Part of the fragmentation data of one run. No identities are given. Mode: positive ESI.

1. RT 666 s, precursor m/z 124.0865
Mass      Abund
-------------------
124.086   100
76.020    6

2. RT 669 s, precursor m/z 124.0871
Mass      Abund
-------------------
124.087   100
83.059    5

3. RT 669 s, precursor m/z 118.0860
Mass      Abund
-------------------
118.085   100
100.074   5

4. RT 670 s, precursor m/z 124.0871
Mass      Abund
-------------------
124.087   100
107.060   3

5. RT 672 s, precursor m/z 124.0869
Mass      Abund
-------------------
124.087   100
83.055    3

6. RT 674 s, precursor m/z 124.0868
Mass      Abund
-------------------
124.087   100
123.093   18
124.044   4
123.966   3

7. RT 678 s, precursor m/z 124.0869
Mass      Abund
-------------------
124.087   100
85.038    3

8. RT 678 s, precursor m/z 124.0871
Mass      Abund
-------------------
124.087   100
124.038   20
123.091   9
123.055   5
123.964   4

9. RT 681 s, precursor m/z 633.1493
Mass      Abund
-------------------
633.150   100
373.100   7
447.116   3
225.042   3
371.100   2
224.067   2
372.101   2
301.060   2
356.070   2
223.063   2

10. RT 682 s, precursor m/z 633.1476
Mass      Abund
-------------------
633.151   100
373.105   3
372.105   3
371.100   2
285.005   2
355.073   2
223.063   2
224.067   2
447.122   1
298.084   1

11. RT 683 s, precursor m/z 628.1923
Mass      Abund
-------------------
371.100   100
223.065   92
225.045   84
355.067   64
372.100   56
445.125   55
285.013   51
356.068   46
297.083   40
281.055   28

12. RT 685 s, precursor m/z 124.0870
Mass      Abund
-------------------
124.086   100
97.072    3

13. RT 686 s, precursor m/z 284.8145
Mass      Abund
-------------------
228.888   100
283.128   78
228.115   60
226.899   58
193.888   56
210.920   56
223.045   56
243.885   53
283.219   53
82.946    51

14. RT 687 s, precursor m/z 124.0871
Mass      Abund
-------------------
124.087   100
124.041   14
123.078   10
123.838   5

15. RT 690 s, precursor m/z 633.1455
Mass      Abund
-------------------
633.152   100
474.324   12
203.086   11
631.501   10
404.202   9
77.060    9
372.094   9
255.156   9
282.046   8
371.095   8

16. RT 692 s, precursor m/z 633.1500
Mass      Abund
-------------------
633.150   100
371.099   11
356.780   10
133.081   10
248.133   10
374.101   10
435.872   10
147.997   10
283.030   10
445.204   9

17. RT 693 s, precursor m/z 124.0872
Mass      Abund
-------------------
124.088   100
124.040   13
123.092   13
123.958   2

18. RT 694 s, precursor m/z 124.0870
Mass      Abund
-------------------
124.087   100
79.061    3

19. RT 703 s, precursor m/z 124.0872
Mass      Abund
-------------------
124.087   100
116.975   4

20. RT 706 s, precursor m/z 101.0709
Mass      Abund
-------------------
101.070   100
88.507    5

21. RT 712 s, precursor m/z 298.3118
Mass      Abund
-------------------
298.314   100
252.866   12
184.891   12
236.957   12
170.073   11
108.128   9
200.128   8
97.105    8
255.106   6
85.098    6

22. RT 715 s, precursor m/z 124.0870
Mass      Abund
-------------------
124.087   100
78.033    3

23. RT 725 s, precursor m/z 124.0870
Mass      Abund
-------------------
124.087   100
123.092   11
124.039   9
123.966   5
124.062   2
123.053   2

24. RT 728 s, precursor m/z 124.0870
Mass      Abund
-------------------
124.088   100
115.966   4

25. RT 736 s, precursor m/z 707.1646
Mass      Abund
-------------------
707.163   100
184.081   22
705.453   16
225.049   11
344.895   11
215.146   11
646.139   10
703.816   10
470.418   10
298.079   9

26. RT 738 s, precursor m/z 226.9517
Mass      Abund
-------------------
90.975    100
158.963   31
125.030   12
92.977    11
184.025   9
200.944   9
116.975   8
129.069   7
127.975   6

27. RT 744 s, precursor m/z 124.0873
Mass      Abund
-------------------
124.087   100
107.061   3

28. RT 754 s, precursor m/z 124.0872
Mass      Abund
-------------------
124.087   100
123.092   16
124.039   9
123.964   2

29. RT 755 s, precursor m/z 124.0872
Mass      Abund
-------------------
124.088   100
83.060    3

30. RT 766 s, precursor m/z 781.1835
Mass      Abund
-------------------
781.187   100
184.077   11
285.007   5
725.492   4
101.071   4
357.070   3
299.061   3
355.067   3
356.032   3
124.093   3

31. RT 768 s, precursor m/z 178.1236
Mass      Abund
-------------------
178.122   100
119.050   19

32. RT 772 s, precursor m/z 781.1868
Mass      Abund
-------------------
781.193   100
184.070   21
445.144   15
467.302   10
470.325   10
725.498   9
725.829   8
440.983   8
779.432   8
730.149   8

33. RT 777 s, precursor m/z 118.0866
Mass      Abund
-------------------
118.086   100
111.008   11

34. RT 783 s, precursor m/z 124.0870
Mass      Abund
-------------------
124.087   100
83.058    2

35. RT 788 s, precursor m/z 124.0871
Mass      Abund
-------------------
124.088   100
84.050    1

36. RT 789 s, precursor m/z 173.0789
Mass      Abund
-------------------
173.078   100
155.073   8

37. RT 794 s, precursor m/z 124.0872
Mass      Abund
-------------------
124.087   100
123.094   25
124.037   12
123.051   3
123.959   2

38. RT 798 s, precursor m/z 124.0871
Mass      Abund
-------------------
124.086   100
83.063    2

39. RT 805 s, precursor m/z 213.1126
Mass      Abund
-------------------
213.111   100
167.135   19
211.097   8

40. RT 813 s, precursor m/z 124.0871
Mass      Abund
-------------------
124.087   100
96.054    4

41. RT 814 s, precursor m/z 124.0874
Mass      Abund
-------------------
124.087   100
80.049    1

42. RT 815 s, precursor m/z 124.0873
Mass      Abund
-------------------
124.087   100
82.937    2

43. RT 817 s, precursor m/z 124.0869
Mass      Abund
-------------------
124.087   100
83.062    2

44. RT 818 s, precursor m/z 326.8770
Mass      Abund
-------------------
90.976    100
158.964   75
279.915   33
261.902   14
325.260   13
91.980    12
210.884   11
253.913   10
325.065   10
309.094   9

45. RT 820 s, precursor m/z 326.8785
Mass      Abund
-------------------
90.978    100
158.966   64
263.893   13
190.895   11
160.037   9
215.856   7
261.863   7
286.898   7
325.276   7
326.874   7

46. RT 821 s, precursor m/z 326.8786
Mass      Abund
-------------------
90.978    100
158.965   100
227.130   13
280.913   11
281.898   10
190.017   10
325.211   10
261.210   10
190.903   9
325.141   9

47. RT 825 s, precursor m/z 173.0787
Mass      Abund
-------------------
173.079   100
130.057   17
148.978   10

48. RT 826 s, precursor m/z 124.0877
Mass      Abund
-------------------
124.087   100
123.091   35
123.969   4
122.971   2

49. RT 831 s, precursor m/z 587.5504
Mass      Abund
-------------------
587.551   100
585.474   8
325.802   6
558.880   4
585.534   4
123.117   4
452.973   4
284.820   4
277.001   4
376.711   4

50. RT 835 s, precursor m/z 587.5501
Mass      Abund
-------------------
587.550   100
226.957   9
492.815   7
516.979   7
352.898   6
181.067   6
336.190   5
391.970   5
432.393   5
573.912   5

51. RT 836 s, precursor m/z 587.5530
Mass      Abund
-------------------
587.556   100
352.903   7
545.267   7
215.150   5
585.481   5
265.158   5
547.005   4
286.906   4
516.997   4
284.818   4

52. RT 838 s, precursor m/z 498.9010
Mass      Abund
-------------------
226.952   100
158.967   59
430.912   25
90.975    20
155.138   17
174.052   16
229.006   16
496.571   13
184.894   13
227.954   13

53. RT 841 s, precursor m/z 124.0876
Mass      Abund
-------------------
124.088   100
123.093   25
123.964   10
124.035   6
123.052   3
122.970   2

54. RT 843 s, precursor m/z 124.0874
Mass      Abund
-------------------
124.088   100
83.062    2

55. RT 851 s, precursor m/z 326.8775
Mass      Abund
-------------------
158.963   100
90.977    60
243.879   15
302.935   11
123.943   10
257.069   9
193.035   9
231.128   8
284.915   8
176.065   8

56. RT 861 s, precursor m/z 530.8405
Mass      Abund
-------------------
226.953   100
90.976    39
158.962   18
326.903   17
282.269   13
298.984   12
394.207   11
396.088   11
256.997   10
176.066   10

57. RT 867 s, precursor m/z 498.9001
Mass      Abund
-------------------
226.953   100
362.925   18
158.966   15
101.071   7
430.912   7
158.942   7
162.997   6
388.856   5
184.888   5
460.985   4

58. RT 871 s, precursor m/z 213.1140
Mass      Abund
-------------------
213.113   100
85.103    11

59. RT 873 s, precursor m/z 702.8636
Mass      Abund
-------------------
226.951   100
430.913   58
498.896   30
362.929   23
158.965   22
566.878   21
634.819   11
699.440   11
294.942   10
467.308   10

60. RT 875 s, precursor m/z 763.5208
Mass      Abund
-------------------
101.071   100
430.914   11
763.516   10
226.940   7
362.940   6
158.959   5
200.947   5
135.009   5
485.195   5
556.853   5

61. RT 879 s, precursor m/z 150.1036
Mass      Abund
-------------------
150.105   100
133.072   17
134.086   17
122.097   5

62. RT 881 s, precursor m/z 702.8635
Mass      Abund
-------------------
226.950   100
430.910   65
158.966   29
498.904   25
294.944   19
566.899   16
362.932   14
498.833   9
362.903   8
431.936   8

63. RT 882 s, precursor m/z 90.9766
Mass      Abund
-------------------
88.004    100
89.002    19
87.909    15

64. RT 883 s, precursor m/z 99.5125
Mass      Abund
-------------------
97.010    100
98.011    27
78.999    12
89.008    8
87.003    7
87.990    6
90.945    6
96.011    6
88.009    6
92.946    3

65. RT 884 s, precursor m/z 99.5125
Mass      Abund
-------------------
97.009    100
88.004    25
98.008    16
87.001    11
96.010    9
89.004    6
92.951    5
79.046    4
74.938    3

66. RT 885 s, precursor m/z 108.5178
Mass      Abund
-------------------
98.014    100
97.009    94
86.005    47
96.010    22
87.002    18
100.013   18
98.952    12
105.973   12

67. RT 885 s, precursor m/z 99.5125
Mass      Abund
-------------------
97.010    100
88.004    25
96.006    10
98.010    9
87.006    5
88.024    5
89.002    4
97.098    2

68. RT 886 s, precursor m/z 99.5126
Mass      Abund
-------------------
97.009    100
88.007    27
96.009    25
89.001    13
91.009    8
83.997    7
98.006    7
93.005    7
74.913    6
87.004    6

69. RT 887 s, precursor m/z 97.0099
Mass      Abund
-------------------
87.004    100
94.013    25
95.014    23
78.001    21

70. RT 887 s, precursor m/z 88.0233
Mass      Abund
-------------------
77.999    100
86.007    63

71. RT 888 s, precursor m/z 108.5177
Mass      Abund
-------------------
87.004    100
96.010    95
105.014   12
97.011    12
86.005    8
95.012    6
99.948    6
77.999    5
98.017    4
106.015   4

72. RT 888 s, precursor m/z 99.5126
Mass      Abund
-------------------
97.009    100
87.003    73
96.010    60
88.004    24
98.007    14
89.002    9
77.999    8
79.000    5
90.947    5
92.950    3

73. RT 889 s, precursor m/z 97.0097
Mass      Abund
-------------------
87.005    100
77.999    25
95.011    17
97.012    6
86.004    6
90.946    5
87.047    3

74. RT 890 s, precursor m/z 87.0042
Mass      Abund
-------------------
87.003    100
77.000    31
78.000    24

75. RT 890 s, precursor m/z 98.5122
Mass      Abund
-------------------
87.004    100
96.009    88
97.009    12
90.947    6
77.998    6
86.007    4
95.011    4
88.002    2
89.000    2
94.886    2

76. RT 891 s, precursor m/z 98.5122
Mass      Abund
-------------------
87.004    100
96.009    87
97.010    12
86.007    9
77.998    4
90.947    4
95.013    3
87.074    2
88.006    2
82.998    2

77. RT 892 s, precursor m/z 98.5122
Mass      Abund
-------------------
96.010    100
87.004    80
97.010    11
86.006    11
90.948    10
95.009    5
77.998    3
90.006    2
95.983    2
88.951    1

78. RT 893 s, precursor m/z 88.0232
Mass      Abund
-------------------
86.005    100
77.997    80
85.006    31
77.000    26
79.004    19
81.938    17
81.908    9

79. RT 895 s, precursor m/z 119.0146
Mass      Abund
-------------------
113.949   100
113.963   82
74.937    70
76.927    58
116.976   58
99.950    52

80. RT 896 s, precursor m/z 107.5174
Mass      Abund
-------------------
86.006    100
95.012    49
104.035   32
91.109    29
104.016   29
96.009    27
105.033   27

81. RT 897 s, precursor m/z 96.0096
Mass      Abund
-------------------
87.005    100
96.009    47
90.947    16
86.005    16
78.000    14
88.006    7
81.937    7
77.971    4
75.027    4
82.013    3

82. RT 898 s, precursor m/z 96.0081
Mass      Abund
-------------------
87.004    100
96.010    56
77.999    10
86.008    8
88.005    4
90.951    4
81.936    3
85.008    2
77.000    2
94.012    2

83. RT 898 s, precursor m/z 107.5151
Mass      Abund
-------------------
87.004    100
96.009    78
99.948    24
86.007    18
95.011    14
90.948    11
105.015   7
97.952    6
97.010    4
99.014    3

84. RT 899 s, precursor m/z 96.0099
Mass      Abund
-------------------
87.004    100
96.009    83
86.007    20
77.999    18
90.950    10
77.003    7
82.998    6
89.951    4
83.092    3

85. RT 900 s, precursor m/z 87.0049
Mass      Abund
-------------------
87.005    100
77.998    12
84.959    11
79.945    3
85.042    3
74.940    2
76.933    2

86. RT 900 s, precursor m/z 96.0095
Mass      Abund
-------------------
87.005    100
96.010    77
86.007    20
90.948    7
77.999    4
88.003    3
87.072    1
91.954    1
75.946    1

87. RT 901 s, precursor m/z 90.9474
Mass      Abund
-------------------
87.004    100
90.948    24
88.995    3
77.999    3
88.955    3
88.008    2

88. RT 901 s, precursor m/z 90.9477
Mass      Abund
-------------------
87.004    100
90.948    24
77.999    11
85.058    8
80.014    5
87.024    5
78.016    4

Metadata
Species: Mus musculus
Instrument: maXis
Preparation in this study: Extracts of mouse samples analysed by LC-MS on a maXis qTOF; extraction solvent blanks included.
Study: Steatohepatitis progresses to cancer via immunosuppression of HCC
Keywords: HCC, NAFLD, NASH
